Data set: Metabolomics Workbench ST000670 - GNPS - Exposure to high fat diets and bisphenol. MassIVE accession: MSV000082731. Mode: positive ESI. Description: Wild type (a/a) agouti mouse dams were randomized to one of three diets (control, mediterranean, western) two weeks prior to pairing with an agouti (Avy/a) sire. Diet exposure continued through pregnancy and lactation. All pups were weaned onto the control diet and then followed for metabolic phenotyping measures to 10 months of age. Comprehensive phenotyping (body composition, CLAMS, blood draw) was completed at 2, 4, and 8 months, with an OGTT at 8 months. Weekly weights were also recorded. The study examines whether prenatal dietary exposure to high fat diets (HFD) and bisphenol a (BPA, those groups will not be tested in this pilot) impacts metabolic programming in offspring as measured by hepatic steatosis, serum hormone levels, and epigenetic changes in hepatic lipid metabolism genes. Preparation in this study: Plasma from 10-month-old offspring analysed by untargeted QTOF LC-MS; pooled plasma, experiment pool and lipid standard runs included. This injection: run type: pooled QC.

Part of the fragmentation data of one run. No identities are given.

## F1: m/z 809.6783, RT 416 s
184.0735, 100; 626.5174, 4; 750.5093, 5;
786.5968, 4

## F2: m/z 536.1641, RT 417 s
149.0445, 7; 167.0551, 6; 239.0948, 5;
281.0505, 17; 283.0296, 3; 299.0619, 85;
344.9756, 13; 359.0282, 9; 415.0350, 26;
503.1061, 33; 519.1374, 26; 536.1641, 100

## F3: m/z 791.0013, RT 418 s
124.9995, 4; 184.0728, 100; 185.0759, 45;
186.0774, 32; 187.0802, 6; 788.6030, 65

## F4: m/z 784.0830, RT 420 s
184.0730, 100; 185.0758, 4

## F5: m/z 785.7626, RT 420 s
125.0001, 3; 184.0736, 100; 784.0784, 8

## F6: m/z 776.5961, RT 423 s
184.0729, 14; 185.0762, 3; 186.0779, 1;
341.3048, 4; 387.2879, 5; 390.2767, 2;
627.5322, 25; 635.5392, 2; 768.5510, 5;
776.6038, 100

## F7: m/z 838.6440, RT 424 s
184.0733, 100; 185.0755, 16; 186.0774, 4;
655.5569, 4; 796.6164, 69; 835.9308, 4

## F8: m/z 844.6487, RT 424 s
184.0731, 17; 786.5989, 100; 838.6209, 28;
844.6445, 26

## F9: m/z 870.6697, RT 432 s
184.0727, 11; 264.2684, 8; 812.6146, 100;
870.6635, 23

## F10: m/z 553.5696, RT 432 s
252.2682, 4; 253.2719, 4; 264.2692, 49;
265.2727, 51; 282.2791, 7; 283.2826, 7;
505.5167, 4; 517.5166, 13; 535.5267, 100

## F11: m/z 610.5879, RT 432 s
59.0621, 15; 264.2688, 6; 265.2696, 5;
283.2662, 3; 311.2578, 22; 313.2662, 3;
337.2740, 23; 339.2847, 4; 535.5233, 11;
573.4850, 100; 575.4938, 16; 591.4988, 9;
593.4935, 3; 608.5249, 17; 610.5840, 51

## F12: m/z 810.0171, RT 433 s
184.0739, 78; 796.6163, 7; 800.6150, 100

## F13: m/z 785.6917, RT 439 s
124.9999, 5; 184.0731, 100; 184.9605, 5;
185.0677, 3; 767.6388, 12; 783.1338, 8

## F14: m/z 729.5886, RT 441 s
307.2996, 4; 308.3013, 4; 337.2737, 100;
338.2770, 81; 339.2886, 9; 340.2916, 7;
390.2757, 4; 391.2787, 4; 392.2917, 39;
393.2949, 41; 460.2825, 5; 461.2847, 5;
587.5373, 4; 588.5405, 46; 599.5012, 29;
617.5120, 14; 634.5374, 9; 711.5490, 5

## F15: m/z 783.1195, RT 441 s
184.0734, 100; 762.5967, 87

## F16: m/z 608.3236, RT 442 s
223.0495, 1; 224.0538, 2; 225.0567, 1;
243.2103, 1; 261.2215, 2; 271.2061, 1;
272.2090, 2; 273.2096, 1; 279.1136, 2;
280.1172, 5; 281.1194, 4; 282.1215, 2;
311.2571, 1; 313.2723, 10; 335.1757, 1;
335.2578, 4; 336.1767, 3; 337.1820, 3;
337.2754, 2; 338.1857, 2; 339.2879, 1;
413.2662, 3; 496.1994, 1; 552.2628, 2;
573.4857, 34; 591.4954, 7; 608.3228, 100

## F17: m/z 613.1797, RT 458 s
239.0954, 3; 240.0949, 3; 241.0927, 2;
285.0098, 2; 286.0110, 3; 287.0081, 3;
288.0090, 2; 299.0634, 2; 300.0631, 3;
301.0582, 3; 302.0617, 2; 313.2712, 3;
314.2766, 3; 315.2798, 3; 316.2821, 1;
337.2741, 2; 338.2760, 3; 339.2805, 3;
340.2887, 2; 355.0691, 5; 356.0717, 10;
357.0687, 14; 358.0681, 14; 374.0940, 1;
375.0761, 1; 417.0338, 1; 418.0399, 1;
421.9937, 2; 492.0526, 1; 575.5013, 3;
575.5571, 2; 577.5085, 4; 578.5141, 11;
580.1219, 2; 593.5148, 2; 613.1823, 100

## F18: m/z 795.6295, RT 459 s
184.0736, 13; 612.5671, 10; 736.5572, 21;
755.6400, 1; 773.6495, 25; 795.6298, 100

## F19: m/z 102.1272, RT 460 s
60.0475, 83; 60.0843, 20; 102.1297, 100

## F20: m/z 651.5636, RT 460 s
59.0636, 59; 355.2225, 3; 478.3794, 2;
478.4002, 9; 651.5692, 100

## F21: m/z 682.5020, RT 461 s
383.1420, 4; 439.2019, 12; 495.2654, 35;
496.2670, 5; 497.2711, 7; 551.3271, 24;
552.3315, 6; 553.3334, 12; 607.3897, 20;
608.3922, 4; 609.3970, 20; 663.4518, 23;
664.4561, 3; 665.4600, 100

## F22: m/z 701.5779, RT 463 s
59.0618, 8; 175.1488, 4; 184.0735, 4;
215.1986, 4; 295.2457, 3; 313.2459, 8;
337.2734, 27; 339.2893, 50; 369.3456, 5;
387.2925, 20; 389.3054, 12; 601.5168, 75;
619.5336, 10; 636.5520, 14; 651.5322, 37;
669.5398, 23; 669.5657, 11; 686.4409, 100;
686.5225, 3; 686.5659, 51

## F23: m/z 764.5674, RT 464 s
184.0734, 24; 579.5365, 6; 748.6183, 100

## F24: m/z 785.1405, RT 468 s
184.0734, 26; 527.4852, 3; 563.5038, 10;
601.5165, 100

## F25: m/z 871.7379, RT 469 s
184.0734, 19; 787.6635, 16; 813.6813, 100;
871.7337, 14

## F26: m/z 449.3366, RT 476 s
59.0630, 100; 368.3344, 4; 449.3359, 93

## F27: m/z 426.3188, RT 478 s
59.0550, 23; 101.0589, 49; 124.9997, 9;
136.9335, 13; 159.1145, 10; 162.9526, 10;
180.9565, 43; 184.0729, 13; 198.9705, 32;
216.9774, 31; 240.0264, 6; 258.0351, 18;
262.2570, 68; 262.2807, 6; 263.2610, 12;
264.2615, 6; 264.2748, 9; 409.2775, 100;
426.3168, 24

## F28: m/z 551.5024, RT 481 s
239.2359, 3; 301.1417, 2; 339.2900, 4;
413.2637, 42; 506.3563, 1; 549.7646, 2;
551.4996, 100

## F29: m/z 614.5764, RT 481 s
313.2733, 48; 314.2760, 19; 315.2784, 12;
339.2888, 42; 340.2922, 19; 341.2943, 16;
577.5165, 95; 578.5211, 5; 579.5234, 100;
597.5327, 7

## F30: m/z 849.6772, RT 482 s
184.0721, 3; 652.5974, 35; 666.6120, 4;
776.5901, 46; 790.6011, 11; 835.6643, 100;
849.6746, 96

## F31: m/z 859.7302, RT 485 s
184.0728, 20; 577.5173, 19; 801.6810, 100;
859.7293, 30

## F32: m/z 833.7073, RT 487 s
184.0732, 7; 640.5981, 50; 764.5886, 70;
823.6610, 100; 833.7019, 43

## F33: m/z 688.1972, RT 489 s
225.0422, 2; 226.0450, 1; 227.0404, 1;
239.0939, 2; 240.0953, 2; 241.0920, 2;
242.0926, 1; 285.0128, 1; 286.0087, 1;
287.0061, 1; 299.0634, 1; 300.0625, 1;
301.0600, 2; 343.0157, 1; 344.0141, 1;
345.0095, 1; 355.0681, 2; 356.0690, 3;
357.0678, 6; 358.0696, 3; 359.0286, 4;
359.0641, 2; 360.0286, 5; 361.0270, 10;
362.0265, 5; 363.0261, 2; 420.9958, 1;
421.9908, 1; 429.0876, 3; 430.0878, 5;
431.0866, 14; 432.0863, 10; 433.0833, 7;
653.5556, 2; 671.5622, 2; 688.2000, 100

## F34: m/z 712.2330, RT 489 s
225.0413, 3; 301.0604, 3; 357.0691, 8;
358.0707, 4; 359.0270, 3; 359.0629, 4;
360.0286, 6; 361.0274, 13; 362.0301, 5;
363.0194, 4; 369.3518, 4; 430.0903, 4;
431.0867, 12; 432.0869, 9; 433.0839, 12;
653.5551, 3; 687.2006, 20; 688.1976, 100;
688.5981, 6; 712.2297, 51

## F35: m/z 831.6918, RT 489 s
184.0729, 32; 185.0759, 6; 651.6454, 11;
668.6550, 5; 669.6569, 32; 803.6872, 87;
831.6965, 100

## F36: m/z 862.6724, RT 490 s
184.0726, 16; 651.6464, 16; 668.6573, 7;
669.6556, 36; 803.5934, 5; 803.6882, 12;
804.6868, 6; 831.5523, 4; 831.5888, 5;
831.6959, 100; 845.4392, 9; 862.6681, 92

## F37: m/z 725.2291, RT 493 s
250.2499, 3; 262.2527, 28; 264.2681, 24;
280.2617, 4; 282.2798, 4; 357.2021, 6;
610.5892, 13; 628.5995, 100; 643.5212, 10;
646.5327, 15; 646.6115, 25; 725.2291, 5

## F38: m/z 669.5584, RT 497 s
59.0626, 6; 264.2686, 5; 337.2709, 4;
339.2882, 9; 341.3054, 5; 365.3011, 5;
367.3185, 8; 496.2603, 4; 552.3327, 3;
616.6040, 4; 628.6068, 7; 629.5466, 100;
631.5233, 4; 631.5832, 4; 646.6112, 16;
647.5499, 13; 664.4539, 7; 664.5826, 35

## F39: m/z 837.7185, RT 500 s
654.6154, 48; 758.5667, 8; 778.6080, 100;
835.0000, 4

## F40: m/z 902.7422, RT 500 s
184.0730, 46; 575.5034, 4; 611.4672, 5;
654.6148, 49; 778.6060, 73; 815.6978, 25;
837.6800, 100; 849.6938, 3; 867.7037, 9
